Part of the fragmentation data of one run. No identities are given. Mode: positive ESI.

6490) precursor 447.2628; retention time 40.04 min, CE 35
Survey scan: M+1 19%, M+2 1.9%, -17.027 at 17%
质荷比	相对强度
430.1353	100
412.1773	5

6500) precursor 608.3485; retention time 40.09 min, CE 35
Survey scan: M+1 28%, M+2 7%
质荷比	相对强度
429.1254	100

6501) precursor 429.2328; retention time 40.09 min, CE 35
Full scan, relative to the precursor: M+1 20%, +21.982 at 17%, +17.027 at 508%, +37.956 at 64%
质荷比	相对强度
411.1056	100
234.9469	72
133.0247	49
323.0067	41
383.1947	32
177.0792	32
385.1643	30
191.0012	30
341.1389	28
146.9800	28
279.0697	26
220.9560	21
367.1185	16
207.0796	16

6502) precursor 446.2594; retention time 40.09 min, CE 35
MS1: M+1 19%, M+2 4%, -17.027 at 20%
质荷比	相对强度
430.1733	100
429.3636	13
412.2556	4

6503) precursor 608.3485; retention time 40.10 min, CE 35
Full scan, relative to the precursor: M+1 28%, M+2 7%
质荷比	相对强度
430.1917	100
429.1467	40

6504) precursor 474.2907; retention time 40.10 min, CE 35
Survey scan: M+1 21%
质荷比	相对强度
429.1751	100
411.0867	10
235.0949	5
323.0969	5
383.1113	3
279.0862	3

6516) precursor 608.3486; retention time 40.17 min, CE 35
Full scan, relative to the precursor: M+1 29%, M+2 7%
质荷比	相对强度
429.1868	100

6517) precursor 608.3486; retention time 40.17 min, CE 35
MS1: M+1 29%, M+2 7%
质荷比	相对强度
430.2912	100
429.3645	51

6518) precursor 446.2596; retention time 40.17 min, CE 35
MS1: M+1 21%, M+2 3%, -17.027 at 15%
质荷比	相对强度
430.2783	100
412.2255	4

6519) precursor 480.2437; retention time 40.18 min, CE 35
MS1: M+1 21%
质荷比	相对强度
380.1837	100
359.1187	48
462.0786	25
379.1422	25
341.1313	23
294.9710	9
300.0435	7
234.9467	6
463.0581	6
193.0690	6
323.2260	5
390.7831	5
327.1734	5
445.0148	5

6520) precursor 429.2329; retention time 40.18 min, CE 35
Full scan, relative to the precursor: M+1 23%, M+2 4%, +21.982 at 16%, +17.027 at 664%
质荷比	相对强度
411.0582	100
234.9612	79
132.9738	61
323.1131	56
191.0751	43
279.0933	41
177.0757	36
385.1856	35
383.1388	34
147.0404	33
341.1942	32
207.1044	26
221.0089	22
309.0098	20

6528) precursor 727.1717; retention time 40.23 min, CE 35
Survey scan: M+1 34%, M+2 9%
质荷比	相对强度
564.9951	100
317.0685	90
479.0691	54
461.0727	7
709.0434	6
359.1312	6
683.2482	5
708.1467	4

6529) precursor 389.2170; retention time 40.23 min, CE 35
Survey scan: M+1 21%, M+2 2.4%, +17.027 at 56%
质荷比	相对强度
371.1837	100
227.0128	74
357.2411	67
342.7744	30
345.0270	30
329.4025	22
255.0106	16
372.0046	15
267.0919	13
162.8799	13
189.0676	12
374.4183	10
272.2166	10
346.7946	10

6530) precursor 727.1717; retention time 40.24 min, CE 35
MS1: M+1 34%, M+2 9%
质荷比	相对强度
566.1337	100
317.1000	62
318.1934	61
480.0455	46
565.2083	35
548.1611	24
709.3945	23
605.1113	21
710.2261	20
479.0800	18
360.1251	13
460.9775	12
683.2629	12
691.2411	11

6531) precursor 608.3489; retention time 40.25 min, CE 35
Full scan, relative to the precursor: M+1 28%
质荷比	相对强度
430.1655	100
429.2324	46

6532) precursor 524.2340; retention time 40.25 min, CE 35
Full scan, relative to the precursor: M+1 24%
质荷比	相对强度
151.0977	100
506.3973	89
195.0839	41
338.9718	31
206.0604	28
368.1959	16
362.2155	14
489.2561	14
505.7234	14
320.9741	14
403.2415	13
398.3663	11
273.3263	8
462.2959	8

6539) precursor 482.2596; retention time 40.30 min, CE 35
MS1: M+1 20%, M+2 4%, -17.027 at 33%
质荷比	相对强度
358.9895	100
464.3288	96
341.0641	48
446.2725	28
302.1682	22
465.0935	22
463.6902	21
323.1038	18
311.0707	16
235.2061	10
447.2618	10
327.3606	9
193.0813	8
316.2307	8

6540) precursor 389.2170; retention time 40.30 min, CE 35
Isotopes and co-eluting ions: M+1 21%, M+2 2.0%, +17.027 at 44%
质荷比	相对强度
371.2938	100
227.0613	34
213.1293	22
329.1782	20
320.9630	18
353.1675	18
331.3192	17
357.1185	17
294.0572	15
379.9200	15
345.1846	13
127.0621	12
308.9784	12
285.1122	11

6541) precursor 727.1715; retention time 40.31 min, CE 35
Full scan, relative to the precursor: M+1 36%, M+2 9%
质荷比	相对强度
566.1801	100
480.1589	47
317.1910	45
318.1199	40
565.0429	19
709.9309	7
462.2129	7
359.2568	7
710.6072	7
360.2393	7
479.0346	7
605.3755	6
683.3201	6
595.0728	5

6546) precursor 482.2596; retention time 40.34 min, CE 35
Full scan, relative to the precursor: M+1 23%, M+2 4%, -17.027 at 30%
质荷比	相对强度
464.1172	100
358.9857	60
465.1152	26
341.1512	24
446.4777	24
302.3221	20
319.6671	16
315.0650	16
438.2415	14
316.2393	13
334.1938	12
349.9922	11
285.0952	11
320.2930	11

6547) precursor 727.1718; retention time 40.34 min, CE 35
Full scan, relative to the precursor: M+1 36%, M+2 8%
质荷比	相对强度
565.0280	100
317.0568	92
479.1027	54
359.2816	6
708.2585	5
461.2303	4

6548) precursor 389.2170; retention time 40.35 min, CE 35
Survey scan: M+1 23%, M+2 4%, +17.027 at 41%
质荷比	相对强度
371.2335	100
227.1503	60
342.2958	41
361.3003	40
136.1195	33
345.3320	30
357.3596	27
231.0369	27
375.2244	25
222.0973	24
199.1462	22
358.0341	21
269.1108	21
260.2388	20

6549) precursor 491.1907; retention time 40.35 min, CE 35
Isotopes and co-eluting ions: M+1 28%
质荷比	相对强度
163.0584	100
323.1046	65
161.0707	65
455.1172	53
473.2383	49
311.1418	45
341.2149	45
175.0865	22
187.0390	20
217.0521	17
425.2545	15
459.3296	12
447.4107	10
443.3421	10

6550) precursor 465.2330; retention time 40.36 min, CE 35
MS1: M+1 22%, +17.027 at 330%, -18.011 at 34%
质荷比	相对强度
447.3194	100
303.1494	35
429.2041	16
381.2552	12
315.2412	8
319.1928	8
449.9575	7
241.1482	7
411.3968	7
451.4604	6
400.6633	5
285.2582	5
317.2893	5
456.8606	5

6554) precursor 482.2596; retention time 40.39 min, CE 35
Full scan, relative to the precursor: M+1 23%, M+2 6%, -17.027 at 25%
质荷比	相对强度
464.3032	100
341.3073	30
302.2500	18
447.2683	17
335.1559	16
465.2564	15
446.2420	14
359.2666	13
284.8616	11
320.0912	11
436.4579	9
333.3957	9
401.0719	8
428.2102	8

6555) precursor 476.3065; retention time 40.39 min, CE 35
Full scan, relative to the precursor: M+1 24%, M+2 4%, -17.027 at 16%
质荷比	相对强度
459.1676	100

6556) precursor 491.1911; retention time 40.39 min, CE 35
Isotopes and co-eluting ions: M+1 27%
质荷比	相对强度
473.3183	100
323.1486	72
455.1131	71
162.9410	69
311.1183	61
161.0282	45
459.3149	40
341.0294	38
217.0924	35
187.1350	22
316.2635	14
353.1981	13
315.0667	13
460.2987	13

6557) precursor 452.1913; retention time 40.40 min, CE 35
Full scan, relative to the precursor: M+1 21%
质荷比	相对强度
288.1236	100
270.2000	31
144.0453	10
408.2609	7
306.1263	6

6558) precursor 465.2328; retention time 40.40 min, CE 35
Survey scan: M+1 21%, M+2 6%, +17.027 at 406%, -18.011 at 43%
质荷比	相对强度
447.2020	100
303.2284	20
429.1475	19
315.1412	16
319.1000	10
420.2668	9
448.0192	8
381.0331	7
301.1671	6
302.1312	5
365.2232	4
345.0670	4
440.4469	4
399.0488	4

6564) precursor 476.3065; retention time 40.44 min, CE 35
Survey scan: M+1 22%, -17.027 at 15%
质荷比	相对强度
459.2370	100

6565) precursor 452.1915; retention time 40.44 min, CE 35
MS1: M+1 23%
质荷比	相对强度
288.1151	100
270.1758	33
143.9769	11
408.2645	6
306.1724	6

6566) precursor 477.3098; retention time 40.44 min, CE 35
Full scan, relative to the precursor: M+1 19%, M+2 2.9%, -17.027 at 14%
质荷比	相对强度
460.2561	100
459.3178	7

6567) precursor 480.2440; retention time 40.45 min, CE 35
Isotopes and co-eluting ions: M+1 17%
质荷比	相对强度
462.1977	100
463.2776	28
294.9468	22
317.1082	13
437.3749	12
380.1582	12
318.1136	8
419.2763	8
379.1495	8
358.6598	7
258.2054	7
326.2997	6
458.8215	6
371.1718	6

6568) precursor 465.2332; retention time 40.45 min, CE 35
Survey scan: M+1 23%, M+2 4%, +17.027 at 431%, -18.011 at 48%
质荷比	相对强度
447.2190	100
303.1682	17
429.0920	16
315.1642	13
411.2430	12
448.1201	11
421.3872	9
381.3509	8
248.2877	4
345.0419	4
333.0908	4
302.1357	3
349.0077	3

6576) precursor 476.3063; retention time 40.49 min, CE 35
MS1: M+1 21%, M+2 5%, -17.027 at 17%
质荷比	相对强度
459.1719	100

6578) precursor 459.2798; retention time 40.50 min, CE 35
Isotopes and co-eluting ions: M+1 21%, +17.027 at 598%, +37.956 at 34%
质荷比	相对强度
177.0738	100
133.0189	75
415.3203	73
371.2867	49
265.1093	46
221.0651	43
309.0793	27
441.0991	26
327.1577	22
353.1045	21
283.3095	17
175.0448	14
397.1367	12
239.0226	7

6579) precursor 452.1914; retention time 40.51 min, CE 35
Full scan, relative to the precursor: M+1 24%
质荷比	相对强度
288.0914	100
270.1906	34
144.0990	12
408.1954	7
306.1606	5
252.1921	3

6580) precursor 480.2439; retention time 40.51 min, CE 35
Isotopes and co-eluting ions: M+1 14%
质荷比	相对强度
462.2220	100
463.2077	43
437.2162	14
367.0170	13
444.2666	10
294.9261	9
366.0651	4
419.1187	4
283.2210	4
331.2142	3

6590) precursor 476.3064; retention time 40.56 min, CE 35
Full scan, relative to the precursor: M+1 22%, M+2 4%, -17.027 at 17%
质荷比	相对强度
460.2134	100

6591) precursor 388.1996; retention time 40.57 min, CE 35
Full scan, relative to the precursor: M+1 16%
质荷比	相对强度
366.2074	100
371.4307	93
226.2755	65
345.3656	62
245.2764	62
370.3366	54
268.9832	54
332.9883	54
360.3758	52
344.3140	48
227.1632	47
136.0049	46
281.9918	46
304.1853	45

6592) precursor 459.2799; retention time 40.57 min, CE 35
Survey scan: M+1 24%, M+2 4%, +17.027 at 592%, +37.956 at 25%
质荷比	相对强度
177.0548	100
415.2881	87
132.9878	72
371.1845	61
309.2479	54
265.0470	48
221.0493	42
353.0390	27
327.2934	22
440.8857	15
283.1884	15
397.1899	13
416.2735	10
175.0992	9

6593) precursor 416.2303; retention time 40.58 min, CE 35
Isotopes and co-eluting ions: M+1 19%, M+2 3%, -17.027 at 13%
质荷比	相对强度
335.0075	100
216.1497	40
352.9060	27
399.2078	14
398.3791	10
381.2029	8
298.1765	5

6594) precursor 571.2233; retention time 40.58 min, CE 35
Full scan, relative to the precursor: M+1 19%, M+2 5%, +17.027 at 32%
质荷比	相对强度
450.2003	100
553.3453	99
552.6132	98
424.7349	79
406.9036	74
535.0475	65
389.0732	52
377.0709	45
395.2178	44
449.2277	33
359.1702	23
509.5744	17
561.3096	15
447.2889	13

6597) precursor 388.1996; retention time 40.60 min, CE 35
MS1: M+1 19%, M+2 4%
质荷比	相对强度
315.3626	100
371.1603	78
328.2853	76
226.1928	61
370.2950	61
340.1526	57
352.7729	52
327.2361	45
347.2007	41
332.1961	37
369.3886	35
343.9104	30
341.4159	24
163.9555	23

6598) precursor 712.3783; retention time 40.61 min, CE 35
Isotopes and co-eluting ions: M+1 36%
质荷比	相对强度
497.0724	100
659.0672	13
454.9256	6
235.0426	6
278.9387	4
322.9519	4

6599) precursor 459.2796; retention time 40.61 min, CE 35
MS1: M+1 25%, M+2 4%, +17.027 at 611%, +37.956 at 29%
质荷比	相对强度
176.9852	100
133.0309	71
415.2489	69
371.2353	61
221.1810	39
265.0092	36
441.1771	30
353.1544	24
309.2520	24
327.2734	17
283.3062	10
239.1533	10
175.0437	9
397.2546	9

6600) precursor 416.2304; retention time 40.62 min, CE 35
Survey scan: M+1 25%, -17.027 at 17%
质荷比	相对强度
335.1392	100
353.0793	22
399.2602	13
352.3795	9
398.3166	7
216.1859	7

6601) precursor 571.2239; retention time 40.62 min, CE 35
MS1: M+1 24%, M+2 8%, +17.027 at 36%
质荷比	相对强度
553.2169	100
424.8390	72
376.9211	72
231.0596	43
450.3082	42
406.6533	41
552.3491	39
535.1279	39
407.2610	35
449.3130	32
388.8521	23
395.0298	23
248.8269	21
408.1115	16

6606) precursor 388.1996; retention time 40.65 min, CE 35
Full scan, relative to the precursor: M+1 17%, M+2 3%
质荷比	相对强度
371.3800	100
370.1974	92
297.2815	73
372.2951	72
356.1599	59
166.8742	53
315.7598	50
353.2181	49
273.2289	48
360.2054	32
359.2125	32
361.3571	30
266.9780	28
269.2309	28

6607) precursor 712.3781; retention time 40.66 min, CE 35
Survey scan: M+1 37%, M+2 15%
质荷比	相对强度
497.0449	100
659.0865	11
235.0668	6
455.0003	6
322.9829	5
658.4442	4
279.0892	3

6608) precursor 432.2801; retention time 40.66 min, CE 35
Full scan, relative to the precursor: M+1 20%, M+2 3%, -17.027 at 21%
质荷比	相对强度
415.1723	100
341.2166	6

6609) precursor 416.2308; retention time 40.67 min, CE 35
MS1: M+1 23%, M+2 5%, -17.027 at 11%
质荷比	相对强度
335.1172	100
398.3020	28
352.8750	16
216.1914	9
398.9712	7
260.0445	7
379.3753	6
380.4471	5
341.2803	4
287.0413	4
288.1888	4
278.2605	3
354.1173	3

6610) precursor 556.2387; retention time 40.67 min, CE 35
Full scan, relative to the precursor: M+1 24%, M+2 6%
质荷比	相对强度
358.9941	100
341.1169	89
502.9108	83
323.1727	22
538.3122	20
537.3017	17
163.0341	15
291.1406	14
311.0493	14
175.0579	12
393.1555	10
324.8742	8
520.1133	8
204.9348	8

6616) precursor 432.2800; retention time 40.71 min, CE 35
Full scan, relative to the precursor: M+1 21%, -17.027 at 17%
质荷比	相对强度
415.1298	100
341.2424	5

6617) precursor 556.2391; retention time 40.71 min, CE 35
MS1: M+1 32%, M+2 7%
质荷比	相对强度
358.9841	100
341.0012	64
502.9266	63
323.1564	17
311.1882	15
538.2849	15
393.1677	11
537.1885	8
291.0821	8
327.1339	8
520.1367	7
328.9764	6
342.8880	6
193.0230	6

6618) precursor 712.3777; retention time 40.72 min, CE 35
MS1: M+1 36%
质荷比	相对强度
497.1130	100
659.0280	14
455.0851	7
234.9626	6
278.9752	4
323.0221	3

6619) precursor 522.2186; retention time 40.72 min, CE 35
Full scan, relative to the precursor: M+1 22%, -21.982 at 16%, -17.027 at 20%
质荷比	相对强度
333.1458	100
181.0201	93
504.1854	41
342.8466	35
407.0978	28
360.2145	22
325.1135	21
307.0875	12
345.2924	11
351.0184	11
315.0251	9
218.9028	8
346.3305	8
163.0559	6

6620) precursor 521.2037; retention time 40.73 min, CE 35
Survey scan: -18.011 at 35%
质荷比	相对强度
503.2152	100
345.2750	86
163.0271	67
251.2200	34
359.1328	30
407.2886	21
504.2443	20
341.9975	17
393.2435	15
288.1781	15
335.2520	12
347.2178	12
499.4970	11
485.2884	10

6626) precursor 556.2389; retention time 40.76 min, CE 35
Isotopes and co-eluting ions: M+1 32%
质荷比	相对强度
358.9968	100
341.1678	66
502.8901	37
323.2110	20
538.2156	15
311.1255	11
327.1834	8
279.1393	7
204.8006	6
187.0792	5
235.0950	5
174.9924	5
512.0721	5
163.0968	5

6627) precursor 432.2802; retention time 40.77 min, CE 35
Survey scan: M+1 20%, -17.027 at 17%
质荷比	相对强度
415.1827	100
341.1910	5

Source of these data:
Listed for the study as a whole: Petroselinum crispum, blank sample
MS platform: LTQ-FT (Thermo Fisher Scientific)
Sample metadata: organism: Petroselinum crispum; tissue: shoot; cultivar: Paramount
Project: LC-MS analysis of parsley
